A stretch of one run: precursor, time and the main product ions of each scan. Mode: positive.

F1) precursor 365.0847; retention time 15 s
365.0882(1000)
228.0552(110)
274.0807(100)
203.0515(99)
130.0869(91)
132.1009(90)
277.0825(85)
156.0367(84)
111.0429(81)
134.0968(71)
207.0878(71)
138.0534(69)
363.1747(68)
161.0267(67)
309.0251(67)
123.0450(67)
186.9702(62)
363.0696(62)
139.0445(62)
201.0651(61)
136.0764(59)
216.9781(59)
239.1044(59)
213.1032(55)
185.0130(54)
132.9572(54)
169.0160(54)
209.0294(54)
84.0798(50)
187.0564(50)
150.0895(49)
155.0120(49)
184.0465(49)
170.9751(48)
196.0982(47)
225.0358(47)

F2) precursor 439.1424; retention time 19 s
439.1430(1000)
437.1273(141)
262.1292(41)
165.0542(37)
136.0750(35)
244.1176(35)
182.0787(31)
183.0438(26)
216.1223(26)
233.0987(18)
277.0884(17)
147.0429(16)
127.0423(16)
166.0546(14)
261.0916(13)
309.0843(13)
203.0356(13)
346.0997(11)

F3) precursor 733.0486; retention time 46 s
644.0113(1000)
622.0301(773)
131.0019(475)
377.0183(328)
645.0102(198)
115.0365(156)
149.0116(134)
112.9895(97)
602.0322(73)

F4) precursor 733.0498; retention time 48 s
644.0086(1000)
622.0303(840)
131.0012(431)
377.0154(334)
149.0133(115)
602.0293(109)
645.0027(90)
115.0379(88)
540.0150(80)

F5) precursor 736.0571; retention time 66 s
644.0112(1000)
622.0292(579)
131.0008(271)
377.0186(174)
115.0353(125)
623.0311(111)
645.0145(103)
602.0211(97)
386.0193(60)
149.0124(59)
367.0223(54)

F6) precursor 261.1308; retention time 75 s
261.1305(1000)
131.0019(230)
149.0140(88)
167.0263(37)
112.9909(30)
82.9793(29)

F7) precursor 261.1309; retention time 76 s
261.1305(1000)
131.0006(169)
112.9907(68)
149.0103(39)
84.9594(27)
98.9748(26)
86.9764(19)

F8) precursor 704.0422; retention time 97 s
644.0113(1000)
645.0220(110)
602.0236(104)
622.0244(46)

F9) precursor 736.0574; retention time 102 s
644.0096(1000)
622.0283(521)
131.0005(254)
645.0129(174)
377.0154(135)
602.0218(88)
115.0367(79)
623.0325(64)
149.0116(63)
646.0129(46)

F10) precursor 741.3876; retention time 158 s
741.3880(1000)
136.0768(7)
369.1358(6)
622.0312(5)

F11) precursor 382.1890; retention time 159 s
382.1884(1000)
177.0910(546)
204.1016(391)
145.0651(189)
147.0433(156)
233.0705(151)
120.0788(136)
123.1138(128)
255.1740(128)
321.0784(123)
338.1052(117)
260.1246(112)
159.0902(110)
261.1276(110)
133.0859(105)
211.1501(104)
283.1687(89)
265.1548(87)
273.1802(87)
329.1754(87)
305.0812(86)
194.1192(85)
379.1987(84)
269.1341(83)
110.0740(81)
308.1228(80)
267.0671(79)
317.1401(79)
194.0727(76)

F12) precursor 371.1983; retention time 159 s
147.0439(1000)
204.1019(738)
205.1051(109)
148.0474(106)
206.1643(94)
119.0493(89)
151.0392(79)
163.1222(48)
207.1526(42)

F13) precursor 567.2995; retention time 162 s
567.2979(1000)
564.2900(105)
564.7925(74)
565.2892(50)
133.0853(39)
89.0606(36)
349.1845(17)
542.2809(16)
177.1122(16)
155.0652(15)
565.1678(14)
137.0613(11)
277.0966(10)
393.2050(10)
565.7934(10)
233.0777(10)
151.0377(9)
261.1304(9)
565.3663(8)
72.0813(8)
199.0959(8)
113.0602(8)
287.1479(7)
321.1227(7)
521.2636(7)
180.1041(7)
181.0876(7)
185.0928(7)
90.0633(6)
195.1214(6)
331.1695(6)
229.1620(6)
189.0430(6)
333.1303(5)
477.2326(5)
87.0428(5)

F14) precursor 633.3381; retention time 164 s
633.3373(1000)
630.3279(88)
630.8305(71)
133.0853(41)
631.3344(27)
89.0604(25)
343.1637(17)
177.1110(16)
437.2363(11)
631.8334(11)
481.2591(10)
305.1568(9)
393.2094(9)
137.0608(8)
349.1833(7)
199.0964(6)
95.0508(6)
151.0408(5)

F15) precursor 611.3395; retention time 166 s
611.3325(1000)
486.2606(253)
468.2510(193)
609.3229(178)
593.3325(176)
344.1680(173)
345.1788(171)
470.2641(151)
180.1012(136)
343.1562(131)
133.0846(124)
151.0393(119)
137.0574(110)
487.2683(96)
466.2325(91)
608.3090(90)
471.2615(87)
140.0673(73)
594.3361(69)
469.2522(56)
349.1839(55)
181.1058(53)
592.3048(49)
481.2645(45)
609.1963(45)
346.1817(44)
198.1347(42)
150.0909(36)
465.0820(36)
314.1233(35)
236.1024(35)
305.0764(35)

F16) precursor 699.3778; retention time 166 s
699.3770(1000)
696.3690(84)
696.8691(64)
697.3701(43)
89.0603(24)
133.0859(23)
457.1840(18)
697.8730(16)
177.1134(14)
525.2838(9)
481.2622(9)
349.1861(9)
305.1537(8)
393.2090(7)
437.2363(6)

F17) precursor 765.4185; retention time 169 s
765.4156(1000)
133.0865(105)
762.4095(95)
762.9111(71)
177.1116(44)
89.0591(43)
343.1547(41)
763.4232(25)
383.1486(22)
349.1786(18)
87.0433(16)
437.2369(16)
151.0364(15)
131.0692(15)
155.0712(14)
569.3253(14)
110.0701(13)
303.1710(13)
763.9139(13)
405.1285(12)
289.1621(12)
344.1541(12)
407.1705(11)
414.1196(11)
239.1502(10)
327.1942(10)
405.1920(10)
409.0878(10)
762.3235(10)
199.0964(9)
613.3373(9)
151.0740(9)
288.1492(9)
413.1072(9)
295.1131(9)
350.1780(9)

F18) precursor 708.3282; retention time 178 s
613.2903(1000)
708.3276(405)
614.2940(402)
396.1811(351)
151.0387(296)
410.1941(153)
467.2536(120)
611.2766(112)
397.1868(107)
615.2988(101)
147.0438(80)
411.1992(53)
468.2567(51)
612.2762(45)
152.0448(41)

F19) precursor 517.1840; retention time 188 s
517.1837(1000)
208.0967(294)
374.2096(241)
147.0433(222)
151.0399(158)
137.0597(125)
356.1966(121)
375.2096(81)
140.0674(76)
148.0470(74)
343.1566(69)
515.2795(64)
207.1531(60)
145.1029(52)
180.1041(52)
382.2021(52)
310.1859(51)
151.0782(48)
247.0733(47)
218.0942(46)
222.1178(45)
464.2822(45)
340.1215(43)
166.0859(40)

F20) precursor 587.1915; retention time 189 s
151.0389(1000)
464.2194(515)
465.2247(390)
175.0386(379)
466.2317(284)
339.0875(199)
417.1328(198)
463.1383(191)
587.1885(186)
231.0652(172)
137.0594(165)
283.0971(147)
348.2065(144)
406.2136(130)
421.2359(127)
152.0421(126)
131.0489(102)
311.0926(100)
299.1391(99)
293.0803(96)
346.1926(95)
392.1985(87)
341.1044(85)
445.1285(81)
418.1379(80)
389.1423(78)
405.2063(74)
464.1426(70)
259.0964(68)
435.1447(62)
340.0906(59)
257.0792(58)
321.0764(57)
327.0880(54)
147.0452(53)
189.0548(52)

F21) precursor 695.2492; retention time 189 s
151.0390(1000)
137.0598(173)
471.1445(170)
259.0963(92)
152.0424(88)
309.1111(81)
472.1489(67)
193.0484(58)
483.1790(57)
163.0390(56)
499.1763(55)

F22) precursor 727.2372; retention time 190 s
151.0390(1000)
375.1407(503)
369.1894(161)
301.1049(138)
376.1035(125)
379.1142(99)
387.2061(81)
376.1450(78)
259.0963(76)
153.0540(55)
152.0413(54)
137.0584(47)

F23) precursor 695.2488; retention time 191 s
151.0388(1000)
137.0596(182)
259.0963(108)
309.1124(93)
152.0422(90)
471.1444(83)
193.0505(71)
277.0851(58)
483.1819(43)
211.0606(40)

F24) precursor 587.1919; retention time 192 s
151.0387(1000)
137.0596(416)
231.0652(288)
297.1112(284)
321.1123(141)
429.1337(137)
199.0392(127)
464.2191(107)
401.1390(94)
553.1872(90)
152.0422(88)
323.1286(81)
203.0708(79)
298.1158(77)
189.0541(72)
257.0809(67)
333.1120(66)
466.2319(65)
465.2227(64)
323.0898(62)
417.1333(61)
391.1168(59)
419.1508(58)
281.0811(58)
265.0867(55)
259.0981(53)
320.1047(48)
341.1089(48)
175.0382(48)
163.0755(45)
245.0809(43)
322.1147(43)
175.0751(42)
237.0917(42)
295.0956(42)
525.1904(42)

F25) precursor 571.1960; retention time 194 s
151.0390(1000)
427.2232(600)
147.0441(504)
137.0596(261)
410.1959(223)
356.1481(207)
321.1130(156)
119.0482(103)
307.0959(103)
257.0825(101)
297.1135(94)
231.0629(78)
148.0471(77)
151.0748(77)
309.1125(74)
429.1303(74)
199.0375(71)
428.2255(65)
152.0418(64)
389.1386(64)
401.1414(59)
411.2006(58)
347.1273(58)
277.0879(53)
191.0743(52)
265.0871(52)
553.1998(52)
187.0730(50)
453.2014(49)
447.1446(48)
259.0948(47)
291.1035(47)
296.1027(47)
322.1167(47)
339.1220(47)
387.1184(47)

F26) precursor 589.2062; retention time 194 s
151.0389(1000)
137.0592(182)
152.0425(101)
231.0649(95)
321.1128(79)
311.0914(78)
283.0973(74)
297.1113(73)
199.0388(63)
464.2161(61)
339.0888(57)
463.1374(55)
257.1165(52)
466.2342(51)
257.0799(51)
553.1817(49)
429.1323(47)
417.1356(44)

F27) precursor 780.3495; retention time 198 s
634.3109(1000)
635.3156(417)
208.0971(262)
616.3013(125)
147.0441(124)
636.3206(105)
780.3458(84)
617.3066(76)
151.0397(68)
410.1992(58)

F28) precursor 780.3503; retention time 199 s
634.3143(1000)
151.0388(590)
632.2954(479)
635.3154(431)
208.0969(411)
482.2660(339)
147.0442(331)
628.3039(312)
777.2838(240)
633.2990(207)
616.3035(196)
778.2982(141)
483.2649(122)
410.1995(108)
636.3201(92)
484.2794(79)
279.1716(71)
617.3000(70)
460.2870(62)
231.0673(60)
441.2149(60)
411.1750(59)
337.1432(52)
461.2489(52)
629.3018(52)
751.2313(52)
631.2059(51)
401.1341(48)
736.2191(47)
152.0422(44)
719.2036(44)
467.2604(44)
464.2464(43)
495.1956(43)
778.4062(43)
630.3220(43)

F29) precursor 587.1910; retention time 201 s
151.0388(1000)
283.0968(261)
255.1013(221)
407.1494(140)
152.0422(102)
284.0999(52)
195.0808(49)
584.1620(45)
256.1047(44)

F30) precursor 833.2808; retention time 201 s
151.0389(1000)
153.0540(217)
681.2319(143)
152.0417(87)
682.2362(74)
259.0977(68)
137.0571(44)
325.1077(44)
679.2125(42)

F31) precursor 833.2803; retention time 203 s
151.0390(1000)
681.2343(207)
153.0543(117)
682.2375(86)
152.0423(75)
325.1067(61)
259.0959(43)

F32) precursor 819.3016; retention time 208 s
153.0550(1000)
151.0387(818)
667.2563(142)
137.0602(131)
259.0981(100)
311.0931(97)
152.0408(89)
327.0857(83)
154.0569(74)
483.1764(55)

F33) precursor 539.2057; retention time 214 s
151.0389(1000)
137.0594(402)
191.0700(356)
321.1126(257)
317.1178(234)
175.0754(190)
347.1281(181)
333.1129(176)
335.1277(164)
349.1430(150)
359.1284(134)
187.0755(101)
307.0966(88)
201.0912(74)
322.1164(68)
315.1014(65)
303.1019(62)
334.1171(54)
348.1314(53)
318.1209(53)
163.0760(50)
192.0737(49)
336.1319(46)
521.1962(46)
313.0867(45)
345.1115(42)

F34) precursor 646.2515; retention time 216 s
297.1123(1000)
298.1156(192)
335.1278(185)
137.0595(178)
201.0910(161)
187.0756(152)
321.1122(143)
333.1115(113)
175.0752(83)
299.1250(81)
347.1275(71)
521.1957(63)
265.0860(57)
303.1022(52)
307.0963(46)
291.1018(46)
309.1116(45)
323.1272(45)
317.1175(44)

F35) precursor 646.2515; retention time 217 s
297.1125(1000)
335.1276(193)
137.0595(188)
298.1157(176)
201.0910(155)
187.0753(153)
321.1117(136)
333.1115(116)
299.1255(79)
347.1276(77)
521.1964(70)
175.0747(67)
265.0863(65)
307.0966(50)
317.1177(50)
303.1017(49)
336.1317(45)
323.1274(43)
349.1428(42)
291.1012(41)
507.1817(41)

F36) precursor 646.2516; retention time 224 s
297.1125(1000)
335.1280(315)
137.0592(294)
298.1153(233)
321.1115(196)
291.1021(172)
187.0748(147)
521.1946(131)
323.1289(128)
201.0912(125)
309.1101(123)
349.1432(114)
333.1140(113)
303.1007(75)
336.1297(74)
347.1281(72)
277.0829(69)
307.0981(68)
507.1806(64)
265.0856(64)
350.1495(58)
317.1179(57)
175.0736(54)
522.1940(49)
508.1884(49)
299.1221(48)
324.1299(47)
310.1198(44)
644.0078(44)
151.0372(43)
334.1154(40)

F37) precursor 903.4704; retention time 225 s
903.4714(1000)
151.0389(44)
137.0608(17)
259.0947(16)
901.4634(16)
499.1730(15)
463.1472(15)
900.9667(14)
901.2603(12)
152.0445(11)
147.0649(11)
497.1488(9)
129.0538(8)
90.9747(8)
148.0475(7)
339.1181(7)
351.1390(7)
401.0785(7)

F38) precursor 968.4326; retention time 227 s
822.3958(1000)
823.3979(489)
396.1797(203)
824.4022(187)
968.4309(170)
397.1852(57)
820.3724(57)
821.3823(53)
151.0387(51)
670.3478(46)
465.2412(41)

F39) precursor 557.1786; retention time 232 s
557.1774(1000)
151.0390(260)
413.2341(125)
171.1370(101)
523.2944(82)
431.2441(72)
137.0599(71)
357.2779(63)
395.2259(60)
437.2630(52)
165.0896(48)
415.2806(45)
391.1206(44)
162.9064(40)
363.1402(39)
395.1105(34)
375.1192(32)
292.1052(31)
450.2559(29)
385.1490(28)
323.1226(27)
475.3332(27)
432.2617(26)

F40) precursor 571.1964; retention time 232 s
137.0597(1000)
151.0392(991)
525.1916(227)
571.1917(219)
175.0392(209)
199.0758(177)
201.0934(125)
526.1927(122)
523.2917(121)
569.1744(120)
401.1383(120)
152.0417(120)
373.1455(115)
362.1165(115)
311.0909(115)
337.1037(113)
259.0935(96)
437.2631(95)
341.1148(93)
122.0373(80)
408.1238(79)
403.1566(78)
364.1318(77)
388.1281(77)
189.0901(76)
431.2493(73)
390.1452(73)
339.1201(71)
138.0622(70)
103.0522(70)
375.1567(69)
293.0821(66)
338.1147(66)
307.0922(66)
413.2395(65)
497.2023(63)
